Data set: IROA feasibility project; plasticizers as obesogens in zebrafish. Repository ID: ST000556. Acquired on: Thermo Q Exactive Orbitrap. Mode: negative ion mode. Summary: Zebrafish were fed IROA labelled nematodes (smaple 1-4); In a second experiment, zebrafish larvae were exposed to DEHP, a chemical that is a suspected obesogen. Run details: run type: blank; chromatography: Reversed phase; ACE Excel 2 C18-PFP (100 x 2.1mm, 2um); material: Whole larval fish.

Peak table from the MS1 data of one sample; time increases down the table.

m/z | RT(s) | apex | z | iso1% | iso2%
701.580 | 40 | 1.3e5 | - | - | -
672.599 | 40 | 1.1e5 | - | - | -
284.820 | 40 | 1.1e5 | - | - | -
550.670 | 40 | 1.0e5 | - | - | -
594.675 | 40 | 1.0e5 | - | - | -
164.927 | 40 | 9.5e4 | - | - | -
726.541 | 40 | 9.5e4 | - | - | -
750.504 | 40 | 1.9e5 | - | - | -
635.590 | 40 | 1.8e5 | - | - | -
609.632 | 40 | 1.8e5 | - | - | -
224.865 | 40 | 1.8e5 | - | - | -
637.605 | 40 | 1.8e5 | - | - | -
667.586 | 40 | 1.7e5 | - | - | -
752.516 | 40 | 1.7e5 | - | - | -
134.875 | 40 | 1.6e5 | - | - | -
668.585 | 40 | 1.6e5 | - | - | -
756.519 | 40 | 1.6e5 | - | - | -
642.600 | 40 | 1.5e5 | - | - | -
721.525 | 40 | 1.5e5 | - | - | -
693.550 | 40 | 1.5e5 | - | - | -
468.727 | 40 | 1.4e5 | - | - | -
526.685 | 40 | 1.3e5 | - | - | -
836.436 | 40 | 1.3e5 | - | - | -
577.630 | 40 | 1.2e5 | - | - | -
138.870 | 40 | 1.0e5 | - | - | -
930.395 | 40 | 9.5e4 | - | - | -
603.612 | 41 | 1.9e5 | - | - | -
751.509 | 41 | 1.7e5 | - | - | -
716.515 | 41 | 1.6e5 | - | - | -
872.434 | 41 | 1.6e5 | - | - | -
174.828 | 41 | 1.5e5 | - | - | -
400.738 | 41 | 1.3e5 | - | - | -
541.640 | 41 | 1.3e5 | - | - | -
807.453 | 41 | 1.3e5 | - | - | -
700.567 | 41 | 1.2e5 | - | - | -
758.523 | 41 | 1.1e5 | - | - | -
154.898 | 41 | 1.1e5 | - | - | -
517.675 | 41 | 9.4e4 | - | - | -
546.654 | 41 | 9.4e4 | - | - | -
511.664 | 41 | 2.0e5 | - | - | -
